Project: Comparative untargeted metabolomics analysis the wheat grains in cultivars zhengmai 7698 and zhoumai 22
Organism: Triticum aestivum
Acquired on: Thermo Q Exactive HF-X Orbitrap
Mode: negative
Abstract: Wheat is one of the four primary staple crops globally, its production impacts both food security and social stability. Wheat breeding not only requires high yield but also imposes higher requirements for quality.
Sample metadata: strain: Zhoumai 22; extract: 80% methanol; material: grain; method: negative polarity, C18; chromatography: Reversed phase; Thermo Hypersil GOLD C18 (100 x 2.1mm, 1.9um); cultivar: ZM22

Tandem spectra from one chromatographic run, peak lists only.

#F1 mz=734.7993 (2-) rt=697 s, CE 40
S [15-50%]: 114.6693 253.0248 300.9413 365.8569 710.4459 917.7389 961.9410 1122.1342. Vs [above 50% of base peak]: 221.6471 221.6682 301.0013.

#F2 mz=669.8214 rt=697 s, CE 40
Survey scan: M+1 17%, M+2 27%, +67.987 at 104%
S [15-50%]: 63.9169 71.9136 233.1685 244.1589 296.8229 489.1607. Vs [above 50% of base peak]: 300.9993.

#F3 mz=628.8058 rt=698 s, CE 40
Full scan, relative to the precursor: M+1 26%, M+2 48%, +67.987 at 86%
S [15-50%]: 72.0125 164.9296 165.1189 481.9211 508.1635. Vs [above 50% of base peak]: 300.9872.

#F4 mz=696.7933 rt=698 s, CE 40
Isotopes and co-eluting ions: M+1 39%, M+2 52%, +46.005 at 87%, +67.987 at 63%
M [4-15%]: 50.9197 57.9050. S [15-50%]: 132.0828 205.9422 311.7101. Vs [above 50% of base peak]: 300.9864.

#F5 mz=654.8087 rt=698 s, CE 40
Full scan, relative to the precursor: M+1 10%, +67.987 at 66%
S [15-50%]: 117.0234. Vs [above 50% of base peak]: 229.1414 300.9757 304.9139 309.3208 355.3289 379.4435.

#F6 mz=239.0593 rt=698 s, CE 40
M [4-15%]: 74.9896 91.0209 102.9556. Vs [above 50% of base peak]: 223.0280.

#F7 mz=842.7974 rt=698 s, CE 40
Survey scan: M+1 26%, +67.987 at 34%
M [4-15%]: 226.0667 541.6490 650.1759. S [15-50%]: 617.1589 709.2715 709.3987. Vs [above 50% of base peak]: 300.9820.

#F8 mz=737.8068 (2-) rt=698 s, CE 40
M [4-15%]: 158.6949 180.3482 277.2166 278.2200 281.2492 301.0135 365.9702 714.4339. S [15-50%]: 152.9946 279.2332 280.2364 300.9732. Vs [above 50% of base peak]: 213.7270.

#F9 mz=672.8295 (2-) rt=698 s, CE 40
S [15-50%]: 104.5489 109.1269 113.8796 171.0392 221.6482 256.2378 301.0356 659.8262 709.8371 1000.6500. Vs [above 50% of base peak]: 152.9945 174.9551 221.6691 255.2321 300.9774.

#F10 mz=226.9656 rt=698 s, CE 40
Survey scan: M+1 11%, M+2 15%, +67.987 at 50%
M [4-15%]: 86.9926 102.9875 114.9875. Vs [above 50% of base peak]: 130.9825 158.9776.

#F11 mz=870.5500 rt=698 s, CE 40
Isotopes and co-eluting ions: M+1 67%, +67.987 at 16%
S [15-50%]: 93.0183 785.7735. Vs [above 50% of base peak]: 300.9699 301.0135 711.3561.

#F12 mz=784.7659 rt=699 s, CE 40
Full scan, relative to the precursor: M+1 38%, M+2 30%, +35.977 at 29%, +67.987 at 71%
M [4-15%]: 59.0132 63.0129 73.9061. S [15-50%]: 301.0001. Vs [above 50% of base peak]: 215.9359.

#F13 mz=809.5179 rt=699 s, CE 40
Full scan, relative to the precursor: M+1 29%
S [15-50%]: 78.0678 83.0315 255.2348 361.7551 626.0516 709.9588. Vs [above 50% of base peak]: 300.9598 301.0107.

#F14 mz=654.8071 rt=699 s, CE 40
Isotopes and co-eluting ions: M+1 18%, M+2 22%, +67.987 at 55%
M [4-15%]: 86.1231 194.7864 280.2503 439.1478 549.2531. S [15-50%]: 174.9566 309.3197 439.2251. Vs [above 50% of base peak]: 300.9859.

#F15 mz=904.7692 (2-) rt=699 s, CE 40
M [4-15%]: 142.9339 159.1289 174.9542 183.8811 214.1836 261.7770 374.2905 413.9074 568.0193. S [15-50%]: 300.9868. Vs [above 50% of base peak]: 214.1584.

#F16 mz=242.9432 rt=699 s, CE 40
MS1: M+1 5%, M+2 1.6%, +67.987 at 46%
M [4-15%]: 118.9651. Vs [above 50% of base peak]: 146.9602 174.9554.

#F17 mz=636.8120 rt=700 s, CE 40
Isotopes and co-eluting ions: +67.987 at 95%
M [4-15%]: 154.9788 174.9565 195.8013 242.2188 308.6956 381.3996. Vs [above 50% of base peak]: 300.9936.

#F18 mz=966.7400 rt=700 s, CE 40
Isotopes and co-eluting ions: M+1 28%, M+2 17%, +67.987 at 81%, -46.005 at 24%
M [4-15%]: 171.0260 270.0811 467.0498 727.4697 961.7181. S [15-50%]: 214.7760 300.9966. Vs [above 50% of base peak]: 214.7506.

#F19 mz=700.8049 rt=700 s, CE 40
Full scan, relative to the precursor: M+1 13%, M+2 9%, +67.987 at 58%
M [4-15%]: 146.8402 185.9615 213.0494 258.1951 683.5825. S [15-50%]: 304.9185 434.8744 564.8382. Vs [above 50% of base peak]: 146.9604 174.9552 300.9943.

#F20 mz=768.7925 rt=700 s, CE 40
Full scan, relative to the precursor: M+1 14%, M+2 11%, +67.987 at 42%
M [4-15%]: 78.9582 112.0645 122.0102 281.2521 298.7299 428.8000 551.2522. S [15-50%]: 146.9612 174.9573 279.2367 304.9166 564.8394 709.3105. Vs [above 50% of base peak]: 300.9910.

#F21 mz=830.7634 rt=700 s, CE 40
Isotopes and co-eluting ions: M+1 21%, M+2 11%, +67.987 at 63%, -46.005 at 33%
S [15-50%]: 77.0241 158.9706 159.1708 174.9562 268.0146 332.9122 709.4183. Vs [above 50% of base peak]: 300.9705 301.0140 709.2885.

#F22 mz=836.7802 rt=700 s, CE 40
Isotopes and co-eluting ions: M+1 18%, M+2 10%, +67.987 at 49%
M [4-15%]: 299.6877 684.3349 826.0787. S [15-50%]: 300.9623 643.7991 709.8798. Vs [above 50% of base peak]: 301.0047.

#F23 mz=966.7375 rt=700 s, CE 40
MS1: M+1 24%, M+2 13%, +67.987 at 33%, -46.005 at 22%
S [15-50%]: 79.0649 243.0221 341.0009 476.1324 597.0379 659.2020. Vs [above 50% of base peak]: 301.0026.

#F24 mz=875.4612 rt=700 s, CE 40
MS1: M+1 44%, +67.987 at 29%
S [15-50%]: 174.9010 569.0872. Vs [above 50% of base peak]: 113.0352 300.9652 301.0125.

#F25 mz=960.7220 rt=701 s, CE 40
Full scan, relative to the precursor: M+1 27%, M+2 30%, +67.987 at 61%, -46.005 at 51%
S [15-50%]: 79.0653 129.9202 154.8530 247.7959 640.7926 650.4273 936.7154. Vs [above 50% of base peak]: 300.9691 301.0128 711.0894.

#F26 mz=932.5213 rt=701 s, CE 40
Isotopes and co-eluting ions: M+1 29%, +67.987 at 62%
M [4-15%]: 126.1460 761.2961. S [15-50%]: 711.1258. Vs [above 50% of base peak]: 300.9906.

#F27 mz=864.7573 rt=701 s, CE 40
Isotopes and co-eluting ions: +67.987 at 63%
M [4-15%]: 60.0994 62.5135 97.4715 290.6947. S [15-50%]: 62.5105 711.0898. Vs [above 50% of base peak]: 300.9911.

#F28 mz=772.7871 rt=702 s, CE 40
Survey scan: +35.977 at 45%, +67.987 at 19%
M [4-15%]: 74.9879. S [15-50%]: 196.1789 246.7635 294.0022 296.1945 298.7643 380.9290 575.0569 700.9583 710.6409. Vs [above 50% of base peak]: 300.9945.

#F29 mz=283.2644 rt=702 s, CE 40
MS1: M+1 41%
W [below 4%]: 59.0764 120.9614 146.9614 166.9239 223.0017 254.8906 254.9171. M [4-15%]: 148.9578 152.9503. Vs [above 50% of base peak]: 283.2642.

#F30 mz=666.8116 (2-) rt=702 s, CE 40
M [4-15%]: 113.8350 173.5769 187.8857 366.3755 430.2060 530.5689 705.7806. S [15-50%]: 267.2321 323.3338 367.3561 392.3887 408.3853 410.4000 422.4003 711.1299. Vs [above 50% of base peak]: 300.9937.

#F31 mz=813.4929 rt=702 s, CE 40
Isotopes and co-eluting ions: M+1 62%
M [4-15%]: 104.8976. S [15-50%]: 135.9379 159.1209 182.1378 255.2358 279.2358 339.9953 711.4160. Vs [above 50% of base peak]: 301.0022.

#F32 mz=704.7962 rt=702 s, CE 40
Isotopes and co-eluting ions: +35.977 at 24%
M [4-15%]: 56.2222 56.5508 58.2744 59.9209 63.8358 71.7157 98.6635 99.4981 361.4575 463.8769. S [15-50%]: 62.5562. Vs [above 50% of base peak]: 300.9905.

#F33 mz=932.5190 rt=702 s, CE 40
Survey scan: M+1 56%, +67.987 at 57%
M [4-15%]: 64.9886 140.1106 312.0204 406.1397 685.9666 712.8714. S [15-50%]: 174.9567 711.1043 754.5327. Vs [above 50% of base peak]: 300.9936.

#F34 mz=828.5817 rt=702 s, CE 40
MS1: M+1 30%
S [15-50%]: 147.0697 279.1703 301.0172 308.0993 390.8610 647.9547 712.3354. Vs [above 50% of base peak]: 300.9754.

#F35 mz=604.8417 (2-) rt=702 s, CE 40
S [15-50%]: 149.3053 169.2298 183.1287 197.7402 279.6723 289.3693 291.8431 548.4453 845.4464 912.9776. Vs [above 50% of base peak]: 221.6429 221.6652 221.6865 300.9722 301.0142 536.8252.

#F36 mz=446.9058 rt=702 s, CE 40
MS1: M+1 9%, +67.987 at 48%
M [4-15%]: 118.9664 301.0118 310.9370. S [15-50%]: 146.9601 242.9434. Vs [above 50% of base peak]: 174.9553.

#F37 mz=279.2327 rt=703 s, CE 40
W [below 4%]: 166.9361. M [4-15%]: 92.9666 104.9597 118.9652 136.9316 194.9298. S [15-50%]: 146.9603 164.9266 174.9554 222.9248 250.9199. Vs [above 50% of base peak]: 120.9611 148.9565 279.2330.

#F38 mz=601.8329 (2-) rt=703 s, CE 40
S [15-50%]: 128.4947 179.8977 224.6752 271.4105 425.1553 594.0879 646.3805. Vs [above 50% of base peak]: 300.9743 301.0169 711.1180.

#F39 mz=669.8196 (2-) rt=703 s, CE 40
M [4-15%]: 92.9973 94.0568 95.7589 113.2485 137.8886 149.1533 174.9544 233.7742 292.6592 409.2733 453.4968 631.6323. S [15-50%]: 215.6992 300.9948. Vs [above 50% of base peak]: 215.7244.

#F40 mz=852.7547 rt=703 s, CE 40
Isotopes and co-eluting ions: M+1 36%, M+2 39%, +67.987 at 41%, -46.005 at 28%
S [15-50%]: 159.0140 277.7676 301.0493 723.1030 780.2885. Vs [above 50% of base peak]: 300.9839.

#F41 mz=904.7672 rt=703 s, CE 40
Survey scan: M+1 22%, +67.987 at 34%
S [15-50%]: 106.8752 127.8447 129.1609 301.9731 322.7816 711.3580. Vs [above 50% of base peak]: 300.9794.

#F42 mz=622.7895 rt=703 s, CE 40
M [4-15%]: 64.0170 103.9137 194.0069. S [15-50%]: 164.9269 243.1662 395.8618 451.4600 468.4034 571.0469 600.7994. Vs [above 50% of base peak]: 301.0000.

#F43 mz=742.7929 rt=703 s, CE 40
M [4-15%]: 78.9579 300.9990 480.3175. S [15-50%]: 255.2330. Vs [above 50% of base peak]: 279.2330.

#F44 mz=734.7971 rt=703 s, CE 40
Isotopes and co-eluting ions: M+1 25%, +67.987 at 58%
S [15-50%]: 65.0193 104.1325 118.0599 159.0932 163.9356 260.9129 290.1588. Vs [above 50% of base peak]: 300.9687 301.0125 710.4017.

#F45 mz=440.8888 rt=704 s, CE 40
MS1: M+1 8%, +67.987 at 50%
M [4-15%]: 118.9651 215.8955. Vs [above 50% of base peak]: 146.9602 174.9554 304.9140.

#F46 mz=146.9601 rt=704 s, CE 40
M [4-15%]: 70.5568 74.5617 119.0027. S [15-50%]: 62.4327 132.9821. Vs [above 50% of base peak]: 118.9650.

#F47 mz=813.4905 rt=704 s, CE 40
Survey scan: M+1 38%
S [15-50%]: 208.9133 255.2341 279.2365 383.1746 492.3872 711.5991. Vs [above 50% of base peak]: 301.0043.

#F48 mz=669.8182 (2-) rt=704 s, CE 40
S [15-50%]: 266.6530. Vs [above 50% of base peak]: 221.6581 221.6802 300.9629 301.0208 986.8030.

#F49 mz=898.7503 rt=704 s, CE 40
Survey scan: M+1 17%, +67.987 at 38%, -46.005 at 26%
Vs [above 50% of base peak]: 93.0520 124.9280 212.8681 300.9812 387.1624.

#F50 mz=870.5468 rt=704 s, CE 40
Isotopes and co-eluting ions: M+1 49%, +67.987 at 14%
M [4-15%]: 425.6818. S [15-50%]: 300.9635 710.8553. Vs [above 50% of base peak]: 301.0071.

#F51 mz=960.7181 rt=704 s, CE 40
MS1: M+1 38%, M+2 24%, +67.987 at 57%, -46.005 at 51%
M [4-15%]: 324.0634. S [15-50%]: 507.1581 710.5285 710.6456 713.3218 846.6280. Vs [above 50% of base peak]: 300.9876.
